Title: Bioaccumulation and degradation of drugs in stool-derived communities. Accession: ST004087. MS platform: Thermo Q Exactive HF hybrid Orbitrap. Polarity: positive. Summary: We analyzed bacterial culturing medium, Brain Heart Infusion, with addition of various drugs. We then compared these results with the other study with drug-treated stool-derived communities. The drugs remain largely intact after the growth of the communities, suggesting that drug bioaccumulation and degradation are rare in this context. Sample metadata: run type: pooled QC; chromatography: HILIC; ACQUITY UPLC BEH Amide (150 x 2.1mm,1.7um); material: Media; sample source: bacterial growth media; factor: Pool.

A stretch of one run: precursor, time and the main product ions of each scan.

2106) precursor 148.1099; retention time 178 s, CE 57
56.050: 5%, 57.053: 5%, 84.081: 30%, 85.084: 100%, 131.090: 19%

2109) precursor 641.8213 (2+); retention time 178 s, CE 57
93.045: 13%, 95.061: 9%, 101.071: 8%, 110.072: 100%, 148.087: 8%, 155.093: 9%, 166.061: 11%, 217.118: 33%, 235.119: 17%, 252.080: 7%, 266.125: 8%, 269.107: 34%, 314.171: 100%, 363.178: 5%, 397.165: 14%, 485.240: 14%, 533.766: 14%, 641.822: 87%, 759.337: 11%, 886.479: 10%, 969.472: 62%, 970.473: 12%

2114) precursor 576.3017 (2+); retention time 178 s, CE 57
81.045: 6%, 83.061: 21%, 84.045: 23%, 93.045: 13%, 101.071: 8%, 110.071: 100%, 155.093: 15%, 207.124: 5%, 217.118: 22%, 235.119: 19%, 236.624: 6%, 249.098: 7%, 266.125: 16%, 314.171: 58%, 363.177: 5%, 419.719: 10%, 468.246: 8%, 576.301: 53%, 628.295: 6%, 838.432: 36%, 839.433: 5%, 886.478: 6%

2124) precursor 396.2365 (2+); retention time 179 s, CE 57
56.050: 9%, 60.081: 7%, 70.066: 65%, 74.061: 8%, 84.045: 11%, 84.081: 100%, 102.055: 5%, 110.071: 6%, 120.081: 14%, 129.103: 6%, 130.087: 6%, 231.149: 5%, 244.168: 5%, 366.702: 10%, 387.233: 8%, 396.238: 86%, 548.307: 6%

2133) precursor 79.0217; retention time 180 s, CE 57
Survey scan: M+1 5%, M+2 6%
61.011: 23%, 62.019: 7%, 63.998: 100%, 79.022: 95%

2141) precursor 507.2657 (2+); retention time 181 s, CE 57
81.045: 3%, 83.061: 13%, 84.045: 3%, 84.081: 35%, 93.045: 9%, 110.072: 64%, 129.102: 13%, 130.087: 4%, 147.113: 4%, 226.154: 3%, 244.166: 13%, 266.161: 4%, 507.266: 100%, 748.367: 6%, 770.366: 7%, 876.467: 3%

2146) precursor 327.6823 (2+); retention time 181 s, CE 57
56.050: 14%, 70.066: 8%, 83.061: 16%, 84.045: 7%, 84.081: 100%, 86.097: 11%, 93.045: 10%, 110.072: 69%, 129.102: 12%, 227.114: 8%, 274.644: 4%, 283.158: 6%, 319.169: 23%, 319.670: 5%, 327.682: 32%, 397.220: 5%, 526.262: 7%

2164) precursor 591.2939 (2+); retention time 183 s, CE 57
83.061: 13%, 84.045: 11%, 84.081: 26%, 86.097: 7%, 93.045: 9%, 95.061: 9%, 110.072: 52%, 129.103: 8%, 148.061: 3%, 157.098: 4%, 178.134: 9%, 223.155: 14%, 235.092: 4%, 251.150: 8%, 332.145: 26%, 361.199: 4%, 474.250: 4%, 517.769: 3%, 582.284: 5%, 591.294: 100%, 850.442: 22%, 931.437: 5%

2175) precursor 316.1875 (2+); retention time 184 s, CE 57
56.050: 8%, 70.066: 29%, 83.061: 21%, 84.081: 22%, 93.045: 14%, 110.072: 100%, 129.102: 13%, 156.077: 27%, 235.119: 5%, 316.188: 26%, 458.286: 5%, 494.308: 8%

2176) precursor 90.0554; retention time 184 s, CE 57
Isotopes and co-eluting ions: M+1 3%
72.081: 62%, 90.056: 100%

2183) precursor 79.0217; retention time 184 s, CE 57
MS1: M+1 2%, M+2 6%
61.011: 24%, 62.019: 7%, 62.990: 4%, 63.998: 100%, 79.022: 99%

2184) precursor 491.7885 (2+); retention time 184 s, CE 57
69.070: 2%, 70.066: 9%, 82.065: 2%, 83.061: 6%, 84.045: 3%, 84.081: 25%, 85.053: 5%, 86.097: 13%, 93.045: 4%, 95.061: 3%, 100.076: 37%, 110.072: 21%, 129.102: 5%, 133.061: 2%, 176.118: 4%, 197.129: 6%, 425.761: 9%, 426.262: 3%, 434.765: 2%, 483.276: 9%, 483.776: 3%, 491.788: 100%

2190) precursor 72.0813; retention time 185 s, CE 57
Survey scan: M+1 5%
53.039: 4%, 55.055: 100%, 56.050: 10%, 57.058: 40%, 72.081: 71%

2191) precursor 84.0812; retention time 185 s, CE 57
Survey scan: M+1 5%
55.055: 2%, 56.050: 35%, 67.055: 2%, 84.081: 100%

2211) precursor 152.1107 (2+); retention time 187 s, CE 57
56.050: 14%, 57.210: 4%, 59.861: 4%, 60.056: 17%, 66.656: 4%, 67.055: 11%, 70.066: 80%, 84.081: 100%, 106.005: 5%, 112.087: 6%, 116.070: 7%, 127.756: 4%, 129.020: 10%, 170.912: 5%, 175.119: 14%, 272.324: 5%

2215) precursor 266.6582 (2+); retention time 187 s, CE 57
56.050: 12%, 67.055: 5%, 70.066: 8%, 83.061: 4%, 84.045: 18%, 84.081: 100%, 110.072: 5%, 129.103: 11%, 130.086: 5%, 258.145: 26%, 266.659: 11%, 387.188: 4%

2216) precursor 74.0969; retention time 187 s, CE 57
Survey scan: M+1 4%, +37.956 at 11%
56.050: 19%, 57.034: 6%, 74.097: 100%

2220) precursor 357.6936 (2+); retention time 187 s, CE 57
70.066: 100%, 83.061: 12%, 84.081: 16%, 93.045: 7%, 110.072: 73%, 116.071: 23%, 156.077: 6%, 179.433: 6%, 207.124: 7%, 211.118: 29%, 228.145: 10%, 235.120: 8%, 236.509: 5%, 242.258: 5%, 286.164: 19%, 286.664: 5%, 300.161: 20%, 309.167: 8%, 357.693: 40%, 365.207: 6%, 445.322: 5%, 599.318: 7%

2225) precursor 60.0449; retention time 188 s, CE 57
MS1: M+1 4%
52.546: 1%, 60.045: 100%

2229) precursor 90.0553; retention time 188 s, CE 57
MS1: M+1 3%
57.258: 33%, 72.081: 100%, 75.806: 32%, 90.055: 99%

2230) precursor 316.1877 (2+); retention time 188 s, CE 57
56.050: 11%, 70.066: 34%, 83.061: 19%, 84.081: 30%, 86.097: 4%, 93.045: 12%, 110.072: 100%, 129.102: 11%, 156.077: 24%, 235.120: 5%, 316.189: 22%, 458.286: 5%, 494.312: 11%

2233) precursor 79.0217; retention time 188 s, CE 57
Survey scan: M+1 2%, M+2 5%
61.011: 23%, 62.019: 8%, 63.998: 100%, 79.022: 93%

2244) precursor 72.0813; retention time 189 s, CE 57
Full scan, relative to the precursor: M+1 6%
53.039: 5%, 55.055: 100%, 56.050: 12%, 57.058: 43%, 72.081: 75%

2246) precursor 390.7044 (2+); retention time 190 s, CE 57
70.066: 100%, 81.045: 7%, 83.061: 16%, 84.081: 23%, 93.045: 10%, 95.061: 8%, 110.072: 92%, 112.087: 8%, 138.066: 5%, 156.077: 33%, 162.102: 8%, 207.125: 10%, 217.109: 5%, 235.119: 21%, 249.144: 6%, 253.130: 20%, 322.179: 5%, 346.360: 5%, 356.073: 5%, 367.704: 8%, 390.704: 63%, 528.275: 25%

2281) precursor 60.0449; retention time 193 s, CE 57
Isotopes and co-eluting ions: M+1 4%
50.852: 1%, 60.045: 100%

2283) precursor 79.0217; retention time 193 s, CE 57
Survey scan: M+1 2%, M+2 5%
61.011: 23%, 62.019: 7%, 63.998: 100%, 79.022: 94%

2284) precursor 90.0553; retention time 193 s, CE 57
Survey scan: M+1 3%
54.799: 19%, 66.288: 17%, 72.081: 100%, 90.055: 55%

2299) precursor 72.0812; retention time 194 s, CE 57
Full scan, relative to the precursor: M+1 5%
53.039: 6%, 55.055: 100%, 56.050: 10%, 57.058: 42%, 72.081: 76%

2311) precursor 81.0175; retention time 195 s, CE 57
63.007: 23%, 64.015: 9%, 64.986: 4%, 65.994: 100%, 81.017: 90%

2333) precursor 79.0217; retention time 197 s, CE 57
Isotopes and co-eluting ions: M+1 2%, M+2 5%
61.011: 23%, 62.019: 8%, 62.991: 4%, 63.998: 100%, 79.022: 94%

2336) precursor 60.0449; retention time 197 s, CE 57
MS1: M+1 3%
60.045: 100%, 60.081: 8%

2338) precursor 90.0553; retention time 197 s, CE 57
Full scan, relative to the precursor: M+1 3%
72.081: 100%, 74.680: 19%, 77.142: 18%, 80.763: 19%, 90.055: 71%

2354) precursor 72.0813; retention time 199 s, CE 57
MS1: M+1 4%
53.039: 4%, 55.055: 100%, 56.050: 11%, 57.058: 46%, 72.081: 79%

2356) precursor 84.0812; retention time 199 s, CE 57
55.055: 4%, 56.050: 31%, 67.055: 3%, 84.081: 100%

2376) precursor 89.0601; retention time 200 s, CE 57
54.049: 40%, 55.122: 44%, 61.658: 40%, 63.291: 47%, 65.298: 44%, 72.045: 100%

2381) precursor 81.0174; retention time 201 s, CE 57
63.007: 25%, 64.015: 6%, 64.986: 5%, 65.994: 100%, 81.017: 99%

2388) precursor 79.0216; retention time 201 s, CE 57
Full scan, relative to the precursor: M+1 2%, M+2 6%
61.011: 23%, 62.019: 7%, 63.998: 100%, 79.022: 95%

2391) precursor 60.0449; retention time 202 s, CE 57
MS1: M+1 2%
51.222: 1%, 60.045: 100%

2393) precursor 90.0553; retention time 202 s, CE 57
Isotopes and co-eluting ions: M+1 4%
70.920: 20%, 72.081: 100%, 80.079: 17%, 90.056: 70%

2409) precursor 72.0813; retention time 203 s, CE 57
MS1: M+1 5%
53.039: 4%, 55.055: 100%, 56.050: 11%, 57.058: 42%, 72.081: 79%

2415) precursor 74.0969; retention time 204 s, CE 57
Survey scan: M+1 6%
50.280: 2%, 53.745: 1%, 55.876: 2%, 56.050: 26%, 57.034: 10%, 57.071: 6%, 57.434: 1%, 71.628: 2%, 74.097: 100%

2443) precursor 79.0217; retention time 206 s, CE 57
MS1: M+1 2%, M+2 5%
61.011: 23%, 62.019: 7%, 63.998: 100%, 79.022: 95%

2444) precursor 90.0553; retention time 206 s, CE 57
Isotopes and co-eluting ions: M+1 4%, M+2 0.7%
53.897: 17%, 72.081: 100%, 90.055: 63%

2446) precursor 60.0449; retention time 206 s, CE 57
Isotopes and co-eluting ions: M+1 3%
59.087: 1%, 60.045: 100%, 60.081: 8%

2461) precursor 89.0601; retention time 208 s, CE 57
58.511: 36%, 61.133: 40%, 63.897: 32%, 65.377: 43%, 72.045: 100%

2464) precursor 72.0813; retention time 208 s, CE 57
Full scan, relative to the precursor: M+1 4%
53.039: 5%, 55.055: 100%, 56.050: 10%, 57.058: 42%, 72.081: 79%

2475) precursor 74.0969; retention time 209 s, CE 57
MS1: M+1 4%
56.050: 22%, 57.034: 8%, 57.070: 6%, 59.129: 2%, 60.040: 2%, 65.700: 2%, 68.836: 2%, 74.097: 100%

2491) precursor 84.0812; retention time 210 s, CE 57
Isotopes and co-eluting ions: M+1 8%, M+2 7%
56.050: 36%, 67.055: 5%, 84.081: 100%

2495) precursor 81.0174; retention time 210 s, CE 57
63.007: 25%, 64.015: 8%, 65.994: 100%, 81.017: 89%

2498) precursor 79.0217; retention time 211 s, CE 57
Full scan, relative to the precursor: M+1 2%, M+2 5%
61.011: 23%, 62.019: 7%, 63.998: 100%, 79.022: 94%

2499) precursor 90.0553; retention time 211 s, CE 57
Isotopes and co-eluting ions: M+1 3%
57.281: 22%, 63.269: 22%, 71.399: 24%, 72.081: 100%, 90.055: 62%

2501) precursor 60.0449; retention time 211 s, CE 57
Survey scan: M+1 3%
52.562: 1%, 53.093: 1%, 57.323: 1%, 60.045: 100%

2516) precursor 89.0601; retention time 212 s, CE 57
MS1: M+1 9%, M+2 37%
69.448: 33%, 72.045: 100%, 81.575: 32%, 86.083: 34%

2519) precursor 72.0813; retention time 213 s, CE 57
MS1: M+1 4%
53.039: 4%, 55.055: 100%, 56.050: 11%, 57.058: 45%, 72.081: 76%

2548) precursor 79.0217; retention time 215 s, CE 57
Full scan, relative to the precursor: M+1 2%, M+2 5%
61.011: 24%, 62.019: 7%, 63.998: 100%, 79.022: 94%

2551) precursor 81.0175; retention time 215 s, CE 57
63.007: 22%, 64.015: 5%, 65.994: 100%, 81.018: 93%

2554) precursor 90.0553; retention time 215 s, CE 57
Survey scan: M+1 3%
57.968: 30%, 72.081: 100%, 90.055: 82%

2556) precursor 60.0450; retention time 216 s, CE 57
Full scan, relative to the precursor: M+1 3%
54.583: 1%, 60.045: 100%

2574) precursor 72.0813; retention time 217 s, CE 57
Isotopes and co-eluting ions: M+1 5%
53.039: 6%, 55.055: 100%, 56.050: 11%, 57.058: 39%, 72.081: 75%

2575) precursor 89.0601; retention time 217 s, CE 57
57.166: 48%, 57.851: 52%, 72.045: 100%, 73.123: 46%, 78.085: 48%, 83.529: 57%

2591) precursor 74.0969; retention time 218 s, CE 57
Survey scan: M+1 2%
56.050: 17%, 57.034: 5%, 57.071: 6%, 74.097: 100%

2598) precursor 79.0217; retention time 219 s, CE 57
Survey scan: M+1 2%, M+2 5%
61.011: 24%, 62.019: 8%, 62.990: 4%, 63.998: 100%, 79.022: 94%

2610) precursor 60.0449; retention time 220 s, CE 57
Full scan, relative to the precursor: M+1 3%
60.045: 100%, 60.081: 5%
